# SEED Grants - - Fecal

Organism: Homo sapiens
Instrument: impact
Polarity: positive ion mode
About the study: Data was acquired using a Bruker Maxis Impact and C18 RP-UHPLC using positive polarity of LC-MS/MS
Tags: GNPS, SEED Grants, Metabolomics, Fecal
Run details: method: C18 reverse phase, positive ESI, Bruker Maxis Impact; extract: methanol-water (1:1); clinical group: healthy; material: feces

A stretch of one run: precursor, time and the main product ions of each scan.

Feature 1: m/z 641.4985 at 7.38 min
71.0877 = 5
73.0671 = 3
85.1033 = 13
87.0470 = 5
89.0619 = 62
90.0658 = 3
97.1043 = 3
99.1203 = 6
111.1199 = 3
113.1350 = 4
117.0939 = 6
127.1515 = 8
131.0744 = 4
133.0892 = 100
134.0920 = 6
141.1678 = 3
161.1220 = 2
177.1166 = 34
183.2171 = 15
184.2189 = 2
221.1450 = 8
227.2435 = 5
271.2705 = 2
315.2963 = 5
327.2057 = 2
340.2272 = 3
362.2360 = 2
428.2827 = 4
459.2917 = 4
575.4251 = 7
576.4355 = 3
592.3976 = 2
597.4686 = 3
638.4349 = 7
639.4206 = 4
641.4980 = 2

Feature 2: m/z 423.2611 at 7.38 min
134.9875 = 10
152.9988 = 41
162.9836 = 32
180.9944 = 100
181.9978 = 5
199.0053 = 15
237.0585 = 5

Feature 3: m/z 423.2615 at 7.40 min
89.0623 = 2
134.9876 = 11
152.9987 = 45
162.9835 = 32
180.9944 = 100
181.9978 = 5
199.0054 = 15
237.0589 = 4

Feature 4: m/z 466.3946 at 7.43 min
69.0729 = 3
71.0867 = 13
83.0891 = 4
85.1028 = 21
87.0466 = 3
89.0616 = 100
90.0659 = 4
95.0880 = 4
97.1028 = 4
105.0732 = 3
107.0730 = 3
107.0904 = 3
109.1028 = 5
117.0945 = 3
133.0890 = 59
134.0951 = 5
135.1208 = 6
141.1683 = 3
149.1375 = 4
151.0821 = 3
151.0985 = 4
165.0952 = 7
166.0985 = 3
177.1172 = 23
180.9928 = 6
183.2135 = 6
195.1275 = 9
239.1551 = 7
240.1611 = 4
252.1692 = 3
283.1825 = 10
357.2842 = 4
399.3293 = 3
446.3441 = 4
463.3239 = 3
464.3485 = 6

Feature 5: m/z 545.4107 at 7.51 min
487.3715 = 2
543.3583 = 1
543.3971 = 2
545.4118 = 100

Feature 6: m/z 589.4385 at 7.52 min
277.2223 = 1
409.3560 = 1
551.3459 = 1
587.4245 = 3
589.4395 = 100

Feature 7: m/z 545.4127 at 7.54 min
487.3729 = 1
543.3997 = 3
545.4133 = 100

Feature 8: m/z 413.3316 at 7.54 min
133.1043 = 1
135.1204 = 1
147.1215 = 1
151.0790 = 1
159.1202 = 1
185.1394 = 1
355.2872 = 1
411.3109 = 1
413.3331 = 100

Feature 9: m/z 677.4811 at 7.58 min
365.1447 = 1
619.4517 = 1
675.4719 = 2
677.4861 = 100

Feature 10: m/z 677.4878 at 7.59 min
365.1477 = 1
619.4453 = 1
674.4645 = 1
675.4742 = 2
677.4890 = 100

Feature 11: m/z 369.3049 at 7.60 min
95.0867 = 3
109.1041 = 3
135.1217 = 2
181.0561 = 1
184.1760 = 2
324.3348 = 6
352.3661 = 11
353.3653 = 1
367.2862 = 2
369.3058 = 100

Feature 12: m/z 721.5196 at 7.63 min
89.0606 = 1
355.2917 = 1
718.4436 = 1
718.4819 = 2
719.4525 = 3
721.5210 = 100

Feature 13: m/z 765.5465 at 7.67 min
762.5078 = 1
763.4838 = 1
765.5472 = 100

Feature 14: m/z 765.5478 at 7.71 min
89.0619 = 1
133.0852 = 1
177.1152 = 1
337.1087 = 1
355.2867 = 1
357.2852 = 1
689.4372 = 1
762.5082 = 3
763.3893 = 1
763.4850 = 3
765.5475 = 100

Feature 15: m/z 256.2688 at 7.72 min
74.0656 = 1
88.0774 = 9
95.0874 = 1
100.0783 = 2
102.0933 = 11
116.1103 = 4
130.1258 = 2
135.1200 = 1
144.1407 = 2
158.1602 = 1
172.1732 = 2
186.1850 = 2
200.2066 = 1
214.2243 = 1
256.2692 = 100

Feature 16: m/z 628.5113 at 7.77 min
89.0617 = 60
123.1199 = 11
127.1143 = 9
127.1502 = 10
133.0879 = 100
134.0932 = 18
139.1124 = 8
141.1660 = 17
177.1143 = 55
197.2324 = 25
221.1418 = 15
227.1323 = 8
241.2569 = 8
277.2190 = 10
279.2415 = 8
285.2831 = 9
317.1840 = 13
335.2325 = 10
353.2273 = 10
369.1968 = 9
371.2371 = 16
415.2615 = 17
419.3394 = 12
501.3454 = 9
545.4222 = 11
595.4503 = 9
611.3925 = 8
611.4739 = 24
612.4859 = 9
613.5068 = 9
616.3969 = 8
625.0522 = 30
625.4127 = 41
626.4022 = 41
626.9099 = 9

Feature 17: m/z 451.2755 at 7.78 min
89.0618 = 14
95.0523 = 4
95.0888 = 4
121.1038 = 6
131.0907 = 4
133.0881 = 7
147.1212 = 5
149.0621 = 4
149.1024 = 4
151.0776 = 12
177.1002 = 6
205.1635 = 6
229.1604 = 4
239.1551 = 7
323.2672 = 5
395.2104 = 10
432.3509 = 5
435.3332 = 5
449.2803 = 11
449.3287 = 19
451.2754 = 100

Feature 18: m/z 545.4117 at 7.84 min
117.0935 = 1
133.0890 = 1
135.1186 = 1
165.0950 = 1
182.0531 = 2
194.0508 = 1
249.1516 = 1
284.1302 = 1
292.3074 = 1
337.1106 = 1
389.2603 = 1
401.2290 = 1
447.2939 = 1
478.2936 = 1
542.3806 = 1
543.3767 = 3
545.4122 = 100

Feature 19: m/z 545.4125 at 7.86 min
109.1025 = 1
117.0928 = 1
150.1313 = 1
182.0530 = 1
191.1837 = 1
284.1335 = 1
292.3064 = 1
333.2898 = 1
337.1139 = 1
359.2157 = 1
401.2420 = 1
447.3031 = 1
524.4204 = 1
542.4275 = 1
543.3438 = 2
543.3886 = 3
545.4119 = 100

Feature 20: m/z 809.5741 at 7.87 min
89.0631 = 1
133.0860 = 1
337.1100 = 1
805.5815 = 1
806.5721 = 1
807.4760 = 1
807.5344 = 2
809.5741 = 100

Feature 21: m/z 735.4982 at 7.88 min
677.4960 = 1
678.4982 = 1
732.5029 = 1
733.4752 = 2
733.5100 = 2
735.4994 = 100

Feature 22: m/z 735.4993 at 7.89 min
677.4982 = 1
732.4547 = 1
732.5160 = 1
733.4683 = 3
735.4992 = 100

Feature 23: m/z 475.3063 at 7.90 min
81.0717 = 3
89.0607 = 4
95.0864 = 3
113.0228 = 3
119.0879 = 5
121.1015 = 3
123.1162 = 4
133.1012 = 3
135.1216 = 4
147.1203 = 8
165.0911 = 4
197.0120 = 5
203.1859 = 4
205.1642 = 3
251.0502 = 86
252.0510 = 9
307.1153 = 100
308.1216 = 23
325.1187 = 3
363.1778 = 100
364.1808 = 15
381.3205 = 7
409.3508 = 3
412.3372 = 4
413.3430 = 4
419.2449 = 6
428.3227 = 3
437.3485 = 16
438.3594 = 5
455.3593 = 6
472.3762 = 32
473.3401 = 18

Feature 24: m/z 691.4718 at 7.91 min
633.4641 = 2
634.4670 = 1
688.4276 = 1
688.4722 = 1
689.4934 = 2
691.4725 = 100

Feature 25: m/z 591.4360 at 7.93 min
411.3692 = 90
412.3734 = 30
413.3735 = 4
429.3794 = 3
588.4284 = 2
589.4391 = 100
591.4425 = 8

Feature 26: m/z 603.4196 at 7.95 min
137.1334 = 1
213.1670 = 1
365.1383 = 1
545.4122 = 4
546.4170 = 1
599.4175 = 1
600.4270 = 3
601.4272 = 7
601.8990 = 1
603.4191 = 100

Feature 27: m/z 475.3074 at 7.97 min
107.0894 = 3
125.0971 = 4
147.1195 = 9
149.1346 = 4
165.0928 = 8
175.0179 = 3
217.1725 = 4
251.0510 = 78
252.0581 = 11
307.1147 = 100
308.1180 = 13
357.2846 = 4
363.1790 = 83
364.1857 = 20
365.1830 = 4
381.1931 = 4
419.2451 = 5
427.3251 = 6
428.3329 = 4
472.3436 = 43
473.3366 = 19
475.3144 = 16

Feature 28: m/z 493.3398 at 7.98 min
89.0579 = 3
95.0870 = 4
113.0259 = 3
133.1051 = 3
135.1199 = 3
147.1207 = 3
155.0110 = 3
175.1508 = 3
177.1666 = 3
224.1000 = 3
283.1919 = 4
307.1114 = 7
363.1816 = 10
377.3239 = 3
419.2496 = 3
429.3504 = 4
439.2015 = 4
441.2225 = 8
449.3120 = 25
450.3119 = 8
476.3572 = 3
490.3995 = 20
491.3465 = 31
491.4018 = 21
493.3376 = 100

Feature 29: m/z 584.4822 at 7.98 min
71.0880 = 17
81.0712 = 14
85.1039 = 22
89.0611 = 81
95.0870 = 14
117.0946 = 11
121.1036 = 10
127.1481 = 16
133.0889 = 100
134.0909 = 19
149.1384 = 16
151.0774 = 10
177.1153 = 74
178.1193 = 12
197.1328 = 11
221.1432 = 21
249.1968 = 12
267.1606 = 13
279.2374 = 14
283.1821 = 20
285.2849 = 20
317.1841 = 11
318.1941 = 14
329.3123 = 11
371.2332 = 32
519.2656 = 25
521.3370 = 11
538.3961 = 12
567.4526 = 31
568.4564 = 19
581.3878 = 61
582.3919 = 41
582.4472 = 36
584.4881 = 24

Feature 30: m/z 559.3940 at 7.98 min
121.1021 = 3
135.1183 = 2
191.1808 = 2
245.2344 = 2
247.1706 = 2
305.1757 = 3
337.2112 = 2
418.2526 = 3
501.3902 = 4
502.3924 = 2
521.3387 = 2
533.3277 = 4
534.3267 = 3
543.4104 = 2
545.3788 = 2
556.3727 = 8
556.4100 = 11
557.2979 = 8
557.3947 = 24
557.8494 = 2
559.3923 = 100

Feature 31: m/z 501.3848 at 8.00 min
498.2866 = 1
499.3016 = 1
499.3484 = 5
501.3851 = 100

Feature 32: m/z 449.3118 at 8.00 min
121.1045 = 1
165.0920 = 3
321.2512 = 1
362.2638 = 4
363.2674 = 2
447.2352 = 1
447.3123 = 5
449.3111 = 100

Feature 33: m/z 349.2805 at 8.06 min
79.0569 = 4
81.0708 = 4
93.0740 = 3
97.1018 = 3
107.0875 = 4
109.0669 = 9
109.1027 = 5
119.0879 = 5
121.1016 = 5
123.0528 = 3
123.0824 = 83
124.0863 = 3
133.1036 = 3
135.0824 = 6
137.0997 = 8
137.1365 = 3
163.1172 = 3
179.1466 = 94
180.1500 = 11
193.1656 = 5
275.2085 = 3
293.2177 = 80
294.2176 = 9
307.2320 = 3
331.2643 = 8
349.2794 = 100

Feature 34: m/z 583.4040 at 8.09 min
81.0721 = 1
117.0938 = 1
135.1188 = 1
158.1211 = 1
159.1191 = 1
163.1495 = 1
175.1354 = 1
182.0000 = 1
197.1183 = 1
267.1604 = 1
313.2150 = 1
389.2596 = 1
535.3441 = 1
558.0177 = 1
563.3915 = 1
580.3745 = 1
580.4462 = 1
580.4910 = 1
580.5391 = 1
581.4071 = 4
583.4034 = 100

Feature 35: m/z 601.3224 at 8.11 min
159.0188 = 1
177.0320 = 3
179.0705 = 11
180.0752 = 1
197.0821 = 1
213.0327 = 1
215.0478 = 1
233.0934 = 1
241.0296 = 2
253.1416 = 1
259.0388 = 16
260.0417 = 1
287.1062 = 1
315.1031 = 37
316.1060 = 5
371.1273 = 2
397.1060 = 2
415.1210 = 1
427.1932 = 1
443.1877 = 4
445.2107 = 2
471.1840 = 9
472.1871 = 3
489.1975 = 1
499.2525 = 10
500.2531 = 3
501.2664 = 4
502.2711 = 1
527.2469 = 15
528.2455 = 4
545.2598 = 16
546.2603 = 4
547.2609 = 1
598.4089 = 2
599.4227 = 6
601.3204 = 100

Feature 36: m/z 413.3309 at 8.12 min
203.1853 = 5
298.2796 = 6
413.3306 = 100

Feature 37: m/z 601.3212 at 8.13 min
159.0204 = 2
177.0320 = 3
179.0715 = 15
180.0757 = 1
197.0818 = 1
213.0336 = 1
215.0502 = 1
241.0280 = 1
259.0391 = 16
260.0450 = 2
315.1023 = 44
316.1044 = 6
333.1128 = 1
369.1173 = 1
371.1307 = 1
397.1107 = 1
415.1195 = 2
427.1907 = 2
443.1870 = 4
445.2029 = 2
471.1831 = 10
472.1856 = 2
489.1931 = 1
499.2520 = 12
500.2550 = 3
501.2664 = 5
502.2735 = 1
527.2469 = 17
528.2515 = 4
529.2545 = 1
545.2570 = 18
546.2605 = 5
599.4240 = 2
601.3210 = 100

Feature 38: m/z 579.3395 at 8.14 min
134.9851 = 3
152.9984 = 6
162.9824 = 8
180.9928 = 49
181.9948 = 3
188.9980 = 2
191.0152 = 4
199.0042 = 9
207.0106 = 2
216.9924 = 8
219.0083 = 7
235.0033 = 35
236.0075 = 2
237.0560 = 8
244.9894 = 18
245.9931 = 2
262.9992 = 100
264.0026 = 8
275.0732 = 4
281.0116 = 3
291.0676 = 5
293.1186 = 3
319.0630 = 15
320.0664 = 2
337.0731 = 2
375.1310 = 5
393.1388 = 5
449.2033 = 6
450.2059 = 2
576.3817 = 3
576.4218 = 5
577.4162 = 6

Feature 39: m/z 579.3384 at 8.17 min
134.9869 = 2
145.0078 = 4
152.9965 = 8
162.9813 = 7
180.9932 = 49
181.9956 = 2
189.0005 = 3
191.0130 = 4
199.0027 = 12
207.0084 = 2
216.9950 = 8
219.0094 = 9
235.0045 = 42
237.0576 = 10
244.9893 = 22
245.9911 = 2
263.0000 = 100
264.0033 = 9
281.0097 = 4
291.0662 = 4
293.1186 = 4
319.0643 = 14
320.0679 = 3
337.0738 = 3
347.1296 = 2
375.1276 = 6
393.1371 = 5
449.2010 = 7
576.4001 = 5
577.4070 = 8

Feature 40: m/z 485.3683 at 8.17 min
85.0294 = 2
443.3279 = 1
444.3248 = 1
482.2929 = 1
482.4258 = 5
483.3203 = 3
483.3978 = 23
485.3676 = 100
